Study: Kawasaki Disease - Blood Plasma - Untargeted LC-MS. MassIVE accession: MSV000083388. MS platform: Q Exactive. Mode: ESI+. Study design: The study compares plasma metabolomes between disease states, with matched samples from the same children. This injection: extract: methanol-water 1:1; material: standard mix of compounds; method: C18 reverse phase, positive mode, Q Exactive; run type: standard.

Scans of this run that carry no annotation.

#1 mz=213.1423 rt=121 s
(55.042, 4); (83.996, 4); (84.960, 8); (129.048, 18); (131.028, 6); (145.043, 33); (172.124, 4); (179.101, 7); (195.131, 21); (197.111, 9); (213.142, 100)

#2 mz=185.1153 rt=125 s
(84.960, 100); (92.986, 6); (102.971, 13); (120.981, 7); (134.012, 6); (143.997, 8); (162.008, 30); (185.115, 55)

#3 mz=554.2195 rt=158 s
(54.002, 19); (91.882, 60); (91.887, 31); (511.375, 26); (518.203, 100); (536.225, 78)

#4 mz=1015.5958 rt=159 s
(91.882, 4); (107.086, 5); (126.022, 38); (145.101, 3); (157.102, 4); (159.117, 8); (161.133, 3); (185.133, 5); (199.148, 7); (208.064, 12); (209.133, 17); (211.148, 5); (213.164, 10); (227.143, 18); (227.180, 8); (241.195, 6); (319.242, 27); (337.253, 57); (462.268, 100); (464.283, 4); (480.278, 26); (498.288, 6)

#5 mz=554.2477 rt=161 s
(54.009, 3); (56.010, 3); (65.028, 3); (83.072, 3); (91.881, 9); (91.887, 4); (111.902, 3); (304.179, 4); (500.212, 7); (516.099, 4); (518.204, 13); (536.229, 17); (554.246, 100)

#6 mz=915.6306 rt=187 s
(76.040, 15); (209.132, 16); (213.163, 11); (227.144, 14); (299.971, 8); (319.242, 21); (337.253, 57); (412.285, 100); (430.296, 45); (448.305, 12); (677.627, 7); (769.158, 8); (832.441, 8); (875.843, 7)

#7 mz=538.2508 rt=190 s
(79.041, 5); (142.013, 6); (148.005, 6); (434.782, 6); (502.230, 16); (520.240, 17); (538.252, 100)

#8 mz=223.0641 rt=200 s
(73.057, 9); (84.960, 22); (91.057, 10); (91.883, 13); (209.012, 18); (223.065, 100)

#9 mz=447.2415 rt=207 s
(91.882, 8); (272.703, 7); (429.233, 34); (447.242, 100)

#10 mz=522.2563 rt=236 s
(54.033, 2); (56.082, 2); (66.894, 3); (113.114, 3); (167.949, 3); (229.238, 4); (232.827, 3); (257.880, 3); (504.242, 29); (522.256, 100)

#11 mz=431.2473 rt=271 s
(88.082, 5); (88.950, 4); (150.971, 4); (154.900, 5); (203.217, 4); (205.835, 4); (278.076, 4); (331.672, 5); (395.229, 7); (413.238, 49); (426.957, 5); (431.248, 100)

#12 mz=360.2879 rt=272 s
(72.916, 5); (81.070, 10); (82.074, 8); (83.086, 8); (91.883, 11); (95.086, 7); (96.089, 9); (110.104, 8); (113.880, 5); (122.105, 7); (135.118, 6); (136.121, 7); (147.117, 9); (148.121, 10); (161.133, 7); (162.137, 8); (174.135, 6); (176.152, 12); (195.777, 7); (202.168, 7); (203.172, 6); (217.186, 7); (218.189, 6); (289.117, 7); (360.289, 100)

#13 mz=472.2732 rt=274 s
(74.924, 4); (413.236, 17); (431.248, 52); (433.721, 6); (443.400, 6); (449.258, 100); (467.266, 8)

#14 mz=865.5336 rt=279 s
(80.948, 100); (261.157, 3); (437.264, 17); (473.241, 38)

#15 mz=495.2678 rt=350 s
(51.082, 3); (91.882, 7); (103.925, 5); (306.277, 5); (322.767, 5); (363.178, 5); (365.812, 5); (397.181, 7); (409.181, 7); (411.198, 19); (413.215, 30); (429.213, 10); (431.226, 100); (431.282, 5); (449.236, 81); (467.245, 13); (472.255, 22)

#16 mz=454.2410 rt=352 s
(72.029, 5); (83.911, 5); (89.950, 6); (91.884, 10); (109.899, 6); (303.036, 8); (337.160, 9); (343.959, 7); (366.396, 7); (395.167, 9); (397.183, 15); (411.198, 17); (413.215, 19); (415.192, 10); (429.169, 13); (431.225, 100); (449.236, 32)

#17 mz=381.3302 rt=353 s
(59.972, 3); (70.917, 4); (108.910, 4); (129.048, 17); (145.043, 22); (151.874, 5); (363.318, 7); (381.330, 100)

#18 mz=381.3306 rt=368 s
(129.048, 16); (145.043, 13); (179.190, 3); (363.319, 8); (381.330, 100)

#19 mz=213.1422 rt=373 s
(65.941, 6); (129.048, 21); (130.933, 11); (131.930, 23); (145.043, 27); (148.944, 13); (149.941, 45); (195.131, 23); (213.142, 100)
